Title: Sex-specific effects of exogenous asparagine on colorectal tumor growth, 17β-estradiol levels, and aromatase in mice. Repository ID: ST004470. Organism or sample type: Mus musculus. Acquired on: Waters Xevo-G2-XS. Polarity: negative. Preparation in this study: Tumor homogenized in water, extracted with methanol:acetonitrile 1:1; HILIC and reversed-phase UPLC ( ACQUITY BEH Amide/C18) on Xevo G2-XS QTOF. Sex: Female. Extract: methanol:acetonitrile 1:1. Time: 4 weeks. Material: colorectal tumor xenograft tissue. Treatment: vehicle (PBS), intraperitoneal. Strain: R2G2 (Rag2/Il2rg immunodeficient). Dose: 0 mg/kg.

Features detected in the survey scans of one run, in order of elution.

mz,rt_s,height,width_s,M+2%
441.085,201,1.4e3,2,-
778.551,201,1.1e3,4,-
744.550,201,9.4e2,17,-
626.305,201,1.8e3,3,-
335.058,203,1.1e3,8,-
303.046,203,1.1e3,11,-
1071.314,203,9.2e3,6,15
254.030,203,9.8e2,3,-
885.545,204,2.8e3,13,-
841.187,204,1.3e3,2,-
1073.324,204,1.4e3,4,-
862.554,205,1.2e3,6,-
889.583,205,1.2e3,4,-
749.570,205,1.0e3,7,-
841.176,206,1.4e3,2,-
248.971,207,5.5e3,72,-
330.067,207,1.5e3,12,-
216.999,207,1.5e3,3,-
748.563,207,1.1e3,5,-
202.984,207,9.3e2,4,-
557.133,207,7.8e3,13,7
1093.287,207,1.4e3,7,24
778.556,207,9.8e2,8,-
1093.298,208,1.4e3,11,-
841.185,208,1.8e3,7,-
571.128,209,1.1e3,12,-
825.210,209,2.2e3,13,-
889.574,209,1.1e3,14,-
663.130,209,1.0e3,5,-
281.244,209,1.1e3,6,-
847.195,210,1.4e3,8,17
573.107,210,1.5e3,9,-
379.084,210,2.2e3,6,-
792.589,210,9.4e2,2,-
307.032,211,2.6e3,7,-
221.011,212,9.1e3,10,-
201.035,212,2.9e3,8,-
293.030,212,2.9e3,4,-
791.589,212,1.6e3,9,-
291.055,212,1.3e3,6,-
222.011,212,1.2e3,11,-
861.547,213,1.4e3,18,-
216.999,213,1.2e3,3,-
352.048,214,1.1e3,9,-
189.044,214,2.6e3,9,-
217.002,215,1.4e3,3,-
115.019,215,1.6e3,15,-
150.040,216,9.8e2,4,-
155.008,216,5.5e3,5,-
923.500,216,3.0e3,3,-
747.561,216,1.6e3,13,-
156.010,216,1.2e3,70,-
111.019,216,6.5e3,4,-
462.252,216,1.2e3,3,-
1037.508,216,1.1e3,2,-
925.515,217,5.9e3,3,29
789.544,217,1.4e3,11,-
897.487,217,1.3e3,3,-
281.244,217,9.6e2,2,-
899.501,218,1.3e3,3,-
885.545,218,1.9e3,18,-
266.088,218,2.0e3,3,-
226.993,219,1.3e3,13,-
270.973,219,1.7e3,14,-
255.229,219,1.3e3,8,-
226.996,219,1.0e3,3,-
160.060,219,1.6e3,4,-
155.044,220,4.3e3,3,-
255.232,221,1.5e3,5,-
233.076,221,1.1e3,5,-
281.247,221,1.1e3,19,-
129.017,222,3.4e3,14,-
216.999,222,2.3e3,6,-
409.234,222,1.4e3,9,-
287.056,222,1.3e3,4,-
217.002,222,2.0e3,3,-
296.071,222,1.5e3,6,-
608.393,223,1.5e3,6,-
606.375,224,1.5e3,4,-
255.229,224,1.4e3,4,-
249.075,224,1.3e3,2,-
268.072,224,9.8e2,2,-
201.055,224,4.2e3,5,-
524.297,224,3.7e3,3,-
243.158,224,1.8e3,3,-
580.358,225,2.0e3,4,-
200.061,225,1.2e3,4,-
578.345,225,3.8e3,3,-
176.000,225,2.1e3,9,-
242.077,226,4.7e3,5,-
552.329,227,2.4e3,3,-
619.285,228,2.4e3,3,27
244.062,228,1.5e3,2,-
550.312,228,4.1e3,3,-
568.263,228,2.2e3,3,-
599.316,229,7.1e3,3,8
153.028,229,2.6e3,5,-
789.546,229,9.3e2,15,-
597.306,230,2.1e3,2,-
244.065,230,1.6e3,3,-
597.299,230,2.2e3,3,-
325.087,230,2.1e3,24,-
437.266,230,7.7e3,3,5
548.294,230,1.1e3,3,-
546.280,230,3.4e3,4,-
544.263,230,2.0e3,5,-
202.985,231,1.4e3,28,-
435.250,231,2.4e3,4,-
595.285,231,1.2e3,3,-
747.560,232,1.5e3,23,-
520.267,233,3.9e3,3,-
647.319,233,1.9e3,2,-
571.288,233,1.5e3,3,-
278.087,234,1.0e3,5,-
496.264,234,2.3e3,3,-
625.334,234,1.8e3,3,-
341.082,234,1.3e3,6,-
643.289,235,2.1e3,3,-
226.993,235,1.2e3,6,-
623.317,235,3.2e3,4,-
494.248,235,1.2e3,4,-
1192.787,235,9.3e2,12,-
255.229,236,1.6e3,25,-
255.232,236,1.3e3,4,-
599.569,236,1.3e3,2,-
1199.649,236,1.7e3,2,-
681.318,236,1.5e3,3,-
667.302,236,9.9e2,3,-
190.069,237,1.9e3,4,-
283.263,237,9.2e2,9,-
1068.663,237,3.0e3,5,28
1022.660,238,1.8e3,4,35
1082.679,238,3.6e3,4,-
281.247,238,1.1e3,1,-
1070.667,238,9.2e2,4,-
595.286,239,8.9e3,3,-
217.002,239,2.2e3,2,-
353.101,241,1.8e3,8,-
119.033,241,9.3e3,12,-
256.057,242,9.5e3,8,-
130.049,242,4.7e3,4,-
340.122,242,3.0e3,6,-
351.138,242,3.9e3,4,-
88.039,242,1.8e3,4,-
354.099,242,1.2e3,4,-
569.272,242,1.9e3,2,-
216.999,243,2.6e3,4,-
217.002,244,2.8e3,6,-
283.077,245,9.4e3,7,-
258.053,245,3.6e3,7,-
281.247,245,1.2e3,3,-
257.058,245,9.4e2,3,-
126.018,246,9.3e2,23,-
365.115,247,9.4e2,12,-
147.043,247,5.9e3,9,-
203.081,248,8.2e3,7,-
796.315,248,1.1e3,3,-
565.172,248,7.2e3,4,-
587.157,248,3.8e3,5,-
603.123,248,1.0e3,2,-
848.265,248,2.4e3,4,-
769.265,248,1.2e3,5,-
1131.350,248,1.2e3,3,-
601.153,249,1.5e3,5,-
769.259,249,1.4e3,4,-
150.040,249,4.5e3,4,-
603.134,249,1.1e3,4,-
870.249,249,1.1e3,4,-
258.053,251,1.6e3,4,-
216.999,252,3.0e3,7,-
367.132,253,1.6e3,5,-
351.175,253,4.1e3,5,-
385.160,254,9.2e3,5,4
146.044,254,3.8e3,4,-
229.142,255,2.1e3,7,-
281.244,256,9.4e2,2,-
165.032,257,7.0e3,4,-
322.076,258,9.8e2,4,-
146.081,258,2.7e3,4,-
88.039,258,2.1e3,5,-
116.033,258,2.4e3,6,-
381.149,259,8.2e3,5,-
152.994,259,1.4e3,4,-
161.063,259,1.4e3,5,-
324.092,260,1.3e3,8,-
385.160,261,8.6e3,4,4
220.081,261,4.5e3,6,-
340.122,261,2.5e3,6,-
354.102,261,2.3e3,8,-
353.099,261,2.0e3,6,-
351.174,261,5.6e3,4,-
365.116,261,1.4e3,9,-
133.012,262,4.7e3,11,-
144.028,262,1.7e3,22,-
103.002,262,1.3e3,15,-
191.018,262,9.1e3,15,-
256.057,262,8.8e3,8,32
412.107,263,2.2e3,10,-
281.247,263,1.1e3,2,-
284.077,263,1.3e3,11,-
161.007,265,1.0e3,17,-
181.046,265,9.9e2,4,-
1167.699,267,2.2e3,3,35
202.985,267,2.1e3,19,-
146.044,267,1.6e3,5,-
217.002,268,5.0e3,2,-
182.030,269,4.7e3,7,-
281.247,270,9.7e2,10,-
139.024,270,1.8e3,8,-
195.043,270,1.6e3,5,-
488.140,271,9.6e2,4,-
148.042,272,3.9e3,7,-
369.132,272,1.4e3,4,-
255.232,272,1.3e3,3,-
402.091,272,1.5e3,8,-
402.085,272,1.5e3,7,-
319.074,273,1.1e3,5,-
341.078,273,1.0e3,8,-
217.002,274,5.1e3,19,-
201.023,275,2.6e3,30,-
255.232,276,1.4e3,3,-
309.111,276,2.5e3,3,-
181.070,277,1.3e3,3,-
147.028,277,1.3e3,12,-
210.999,277,1.1e3,3,-
271.003,278,2.7e3,2,-
464.106,278,2.3e3,2,-
304.070,278,2.8e3,2,-
411.981,278,2.0e3,8,-
396.006,278,1.0e3,2,-
1125.124,280,1.7e3,7,-
999.107,281,4.4e3,5,45
749.080,281,8.3e3,4,29
874.093,281,7.0e3,4,33
79.956,281,6.4e3,5,-
374.035,281,6.4e3,3,16
251.017,281,1.5e3,4,-
1061.615,281,1.1e3,8,-
624.066,281,7.3e3,4,28
1124.123,281,3.2e3,6,-
501.047,281,3.2e3,4,-
106.979,281,1.8e3,5,-
1062.616,281,1.2e3,7,-
1186.628,281,9.5e2,6,-
281.997,282,1.0e3,6,-
936.607,282,1.1e3,4,-
255.232,285,9.9e2,5,-
116.070,287,7.3e3,7,-
326.109,288,1.1e3,4,-
215.127,288,1.6e3,4,-
271.003,288,2.0e3,2,-
180.065,289,9.8e3,5,-
308.096,289,1.8e3,3,-
304.069,289,2.4e3,4,-
286.976,290,3.4e3,2,-
199.034,291,1.7e3,4,-
105.018,291,1.2e3,2,-
199.037,291,1.5e3,3,-
179.053,291,1.0e3,4,-
181.068,292,1.5e3,6,-
331.234,292,1.4e3,2,-
219.095,292,1.8e3,2,-
582.509,292,1.0e3,3,-
219.098,292,1.7e3,3,-
708.648,292,1.1e3,4,-
148.042,293,1.1e3,12,-
278.043,293,9.3e2,6,-
221.983,293,2.0e3,5,-
218.020,293,1.2e3,9,-
198.016,294,3.4e3,6,-
491.946,294,1.2e3,4,-
324.912,294,5.4e3,5,-
128.958,294,3.4e3,5,-
310.008,295,1.6e3,4,-
393.971,295,1.6e3,4,-
267.074,295,1.2e3,4,-
560.800,295,9.9e2,7,-
436.904,295,8.0e3,4,31
548.898,295,7.3e3,4,-
407.984,295,3.5e3,4,-
422.891,295,3.4e3,5,29
256.966,295,2.7e3,5,-
505.963,295,2.4e3,4,-
634.858,295,1.9e3,4,-
701.918,295,1.3e3,4,-
870.746,295,1.2e3,3,-
646.874,295,5.7e3,3,53
408.911,295,4.4e3,6,-
534.881,295,3.8e3,4,42
632.859,295,3.7e3,3,-
744.846,295,3.3e3,4,45
550.895,295,3.2e3,4,16
784.789,295,2.8e3,4,84
672.795,295,2.7e3,5,60
422.886,295,2.5e3,5,38
730.833,295,2.1e3,4,62
590.831,295,2.1e3,3,-
226.934,295,2.0e3,5,-
882.762,295,1.9e3,4,84
842.829,295,1.7e3,3,57
508.884,295,1.6e3,6,-
520.864,295,1.4e3,5,43
392.879,295,1.4e3,12,-
326.910,295,1.4e3,5,-
870.736,295,1.4e3,2,-
603.937,295,1.3e3,4,-
828.810,295,1.2e3,3,-
716.816,295,1.2e3,3,-
606.858,295,9.3e2,5,-
240.950,296,6.3e3,5,-
686.809,296,4.5e3,5,56
492.867,296,2.2e3,5,-
770.765,296,1.9e3,5,80
618.841,296,1.5e3,4,-
982.737,296,1.3e3,4,-
576.817,296,1.3e3,6,-
980.736,296,1.2e3,4,-
966.720,296,9.4e2,3,105
506.886,296,3.7e3,5,-
588.831,296,3.7e3,5,-
310.932,296,2.8e3,6,-
394.892,296,2.1e3,6,-
574.815,296,2.1e3,6,-
590.839,296,2.0e3,5,-
604.862,296,1.8e3,5,-
868.752,296,1.6e3,4,-
410.908,296,1.5e3,5,-
296.918,296,1.3e3,6,-
658.779,296,1.2e3,6,-
490.857,296,1.1e3,10,-
478.856,297,9.4e2,8,-
294.899,299,1.0e3,14,-
345.250,299,1.4e3,11,-
708.649,299,1.3e3,7,-
582.508,299,1.1e3,6,-
750.445,299,1.1e3,3,-
216.999,301,3.0e3,11,-
237.088,301,1.2e3,9,-
255.229,306,1.2e3,14,-
217.002,307,2.4e3,3,-
615.344,310,1.9e3,4,-
236.858,312,1.0e3,5,-
201.111,313,1.1e3,2,-
165.038,315,1.0e4,10,-
201.023,315,1.0e3,14,-
248.971,317,3.6e3,24,-
135.028,318,2.3e3,7,-
255.229,321,1.1e3,14,-
345.013,323,8.3e3,6,-
328.982,323,6.9e3,6,-
614.981,323,2.6e3,5,-
224.023,323,1.6e3,3,-
410.984,324,8.7e3,5,-
492.989,324,6.6e3,5,-
427.017,324,6.1e3,5,-
560.976,324,5.1e3,4,14
263.011,324,4.5e3,6,-
672.967,324,1.1e3,4,-
596.523,324,9.9e2,4,-
455.011,324,6.5e3,4,5
396.969,324,4.4e3,5,-
112.984,324,4.0e3,5,-
509.017,324,3.9e3,5,-
478.974,324,3.9e3,5,-
330.997,324,3.7e3,5,-
440.994,324,2.5e3,4,-
619.017,324,2.5e3,3,-
628.961,324,2.1e3,4,37
600.965,324,1.8e3,4,-
464.957,324,1.8e3,5,-
605.000,324,1.3e3,3,-
480.986,324,1.2e3,4,-
710.966,324,1.2e3,3,-
584.937,324,1.0e3,5,-
701.015,324,9.8e2,3,-
806.982,324,9.6e2,3,-
652.924,324,9.3e2,5,-
209.002,324,9.6e3,5,-
276.989,324,6.8e3,4,-
551.029,324,6.1e3,4,-
358.992,324,5.1e3,4,-
537.013,324,4.3e3,3,-
642.978,324,3.5e3,4,-
194.986,324,3.3e3,4,-
546.957,324,3.0e3,4,-
633.032,324,2.9e3,3,-
495.002,324,2.6e3,4,-
738.996,324,2.4e3,3,-
724.979,324,1.8e3,3,-
522.996,324,1.7e3,4,-
316.981,324,1.7e3,6,-
696.984,324,1.5e3,4,-
398.984,324,1.4e3,5,-
682.969,324,1.3e3,4,-
680.954,324,1.3e3,5,-
586.952,324,1.1e3,5,-
715.029,324,1.1e3,2,-
234.978,324,1.1e3,4,-
821.003,324,1.0e3,3,-
762.958,324,1.0e3,2,-
